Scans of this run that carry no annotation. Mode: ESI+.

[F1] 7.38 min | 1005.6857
Mass	INTENSITY
184.0712	12
810.6027	3
811.5787	2
811.6638	100
815.8447	2
1005.6857	24

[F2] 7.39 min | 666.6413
Mass	INTENSITY
159.0823	3
215.1421	6
216.1465	5
297.1160	3
311.2914	31
361.0916	5
362.1031	3
512.2001	9
567.2578	8
568.2628	44
606.3149	3
623.3177	3
624.3253	24
666.6322	100

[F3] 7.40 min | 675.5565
Mass	INTENSITY
59.0642	100

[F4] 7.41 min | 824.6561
Mass	INTENSITY
184.0727	3
262.2520	5
264.2675	11
614.5835	6
626.5822	37
628.5963	5
644.5923	42
662.6000	5
806.6439	100
824.6497	52

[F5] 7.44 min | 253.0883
Mass	INTENSITY
59.0630	34
88.9367	3
114.9524	3
116.9687	69
134.9785	5
152.9875	3
195.0354	100
253.0894	12

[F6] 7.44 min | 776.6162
Mass	INTENSITY
184.0731	16
385.2735	3
392.2853	1
578.5729	2
591.5310	2
594.5771	4
595.5798	10
596.5839	25
612.5881	5
613.5914	12
614.5933	34
633.5754	2
741.6207	1
776.6179	100

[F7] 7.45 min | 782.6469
Mass	INTENSITY
252.2678	2
264.2681	24
282.2781	3
572.5722	3
584.5725	18
586.5873	3
602.5823	54
620.5931	8
764.6331	100
782.6418	33

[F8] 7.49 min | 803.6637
Mass	INTENSITY
184.0730	100
185.0773	13
264.2663	7
576.5678	4
588.5687	20
606.5792	26
624.5908	3
768.6296	86
786.6353	58

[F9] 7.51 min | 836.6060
Mass	INTENSITY
184.0727	6
195.0351	18
281.0485	5
355.0705	5
357.0677	5
371.1013	7
447.1166	5
651.5309	23
652.5892	6
653.5400	8
653.5950	29
777.5917	100
778.5545	8
831.6552	22

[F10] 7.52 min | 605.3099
Mass	INTENSITY
215.1395	1
217.0169	3
223.0512	4
241.0662	1
243.1728	2
271.2031	6
279.1123	14
297.1284	3
335.1768	11
343.0830	4
411.0466	1
493.1877	3
549.2414	4
605.3097	100

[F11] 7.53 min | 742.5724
Mass	INTENSITY
319.3029	1
337.2698	1
339.2881	24
353.3022	20
367.3236	1
390.2755	9
404.2908	11
462.2979	3
476.3098	1
601.5475	13
627.5224	4
627.5504	2
724.5520	2
742.5682	100

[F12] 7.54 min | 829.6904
Mass	INTENSITY
184.0727	59
185.0742	6
262.2536	10
264.2659	22
282.2815	6
602.5859	6
610.5897	12
614.5802	26
628.5965	17
632.5962	30
667.6443	6
790.6516	15
794.6476	100
812.6600	66

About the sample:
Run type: pooled QC
Method: positive ion mode
Project: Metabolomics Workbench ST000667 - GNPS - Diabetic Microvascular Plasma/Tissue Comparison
